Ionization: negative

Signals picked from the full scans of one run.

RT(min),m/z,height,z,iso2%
0.20,250.939,3.4e1,-,-
0.27,302.783,3.1e1,-,-
0.53,250.942,4.2e1,-,-
0.58,304.782,4.6e1,-,-
0.63,246.935,3.5e1,-,-
0.65,158.893,4.1e1,-,-
0.66,164.891,4.3e1,-,-
0.68,159.891,5.8e1,-,-
0.70,652.805,1.3e2,-,-
0.71,766.781,1.2e2,-,-
0.73,288.929,1.3e3,1,29
0.73,304.908,1.1e3,-,-
0.73,548.847,1.1e3,-,-
0.73,418.889,1.0e3,-,-
0.73,402.911,8.9e2,1,-
0.73,532.869,8.8e2,-,-
0.73,434.867,7.9e2,1,-
0.73,792.783,6.5e2,-,-
0.73,564.825,6.0e2,-,-
0.73,662.826,5.2e2,-,-
0.73,534.869,3.6e2,-,-
0.73,906.762,3.0e2,-,-
0.73,420.891,2.7e2,-,-
0.73,794.783,2.6e2,-,-
0.73,1036.718,2.4e2,1,-
0.73,386.937,2.4e2,-,-
0.73,777.803,2.0e2,-,-
0.73,796.773,1.0e2,-,-
0.73,798.755,6.4e1,-,-
0.73,566.826,5.3e1,-,-
0.75,272.952,1.5e3,-,-
0.75,158.975,6.8e2,-,-
0.75,274.955,6.2e2,1,-
0.75,273.958,6.0e2,-,-
0.75,174.951,6.0e2,-,-
0.75,146.959,2.1e2,-,-
0.75,292.932,7.5e1,-,-
0.80,259.020,3.2e2,-,-
0.83,162.936,2.2e3,-,-
0.85,225.923,7.8e1,-,-
0.87,146.043,1.6e2,-,-
0.87,165.038,1.5e2,-,-
0.88,126.904,1.5e2,-,-
0.88,404.098,1.3e2,-,-
0.90,316.738,2.9e2,-,-
0.92,536.159,1.9e3,1,-
0.92,195.048,5.9e2,-,-
0.92,425.078,4.1e2,-,-
0.94,341.105,5.0e2,-,-
0.94,439.079,2.8e2,-,-
0.94,1155.285,2.5e2,-,-
0.94,723.123,1.6e2,-,-
0.94,129.018,6.0e1,-,-
0.95,649.175,5.6e1,-,-
0.97,115.002,2.8e2,-,-
0.97,362.713,2.3e2,-,-
0.97,360.714,2.2e2,-,-
0.99,368.818,3.3e1,-,-
1.05,180.878,7.4e1,-,-
1.07,178.879,1.3e2,-,-
1.12,216.902,7.2e1,-,-
1.12,213.904,3.8e1,-,-
1.12,210.905,3.5e1,-,-
1.14,100.967,1.1e2,-,-
1.14,214.901,5.2e1,-,-
1.14,213.900,4.5e1,-,-
1.14,196.972,4.5e1,-,-
1.14,216.976,3.5e1,-,-
1.21,323.025,5.6e1,-,-
1.26,335.958,6.6e1,-,-
1.28,210.041,3.9e2,-,-
1.28,338.958,2.0e2,-,-
1.28,106.980,1.7e2,-,-
1.28,336.956,1.5e2,-,-
1.28,332.958,1.1e2,-,-
1.28,334.960,8.0e1,-,-
1.28,122.969,7.1e1,-,-
1.28,460.833,3.9e1,-,-
1.28,404.130,3.4e1,-,-
1.29,643.166,4.0e2,1,-
1.29,781.217,3.2e2,-,-
1.29,297.115,2.4e2,-,-
1.29,163.060,1.5e2,-,-
1.29,227.014,7.5e1,-,-
1.29,145.014,4.7e1,-,-
1.29,116.071,4.3e1,-,-
1.29,128.034,3.7e1,-,-
1.29,741.134,3.2e1,-,-
1.31,535.009,4.7e1,-,-
1.31,763.210,3.9e1,-,-
1.31,620.014,3.5e1,-,-
1.33,337.073,5.4e2,-,-
1.36,167.018,1.3e2,-,-
1.43,1301.338,6.1e2,1,-
1.43,1207.352,5.4e2,-,-
1.43,913.257,5.0e2,1,-
1.43,650.159,2.4e2,-,-
1.43,1339.335,1.2e2,-,-
1.43,248.937,4.3e1,-,-
1.43,643.652,3.5e1,-,-
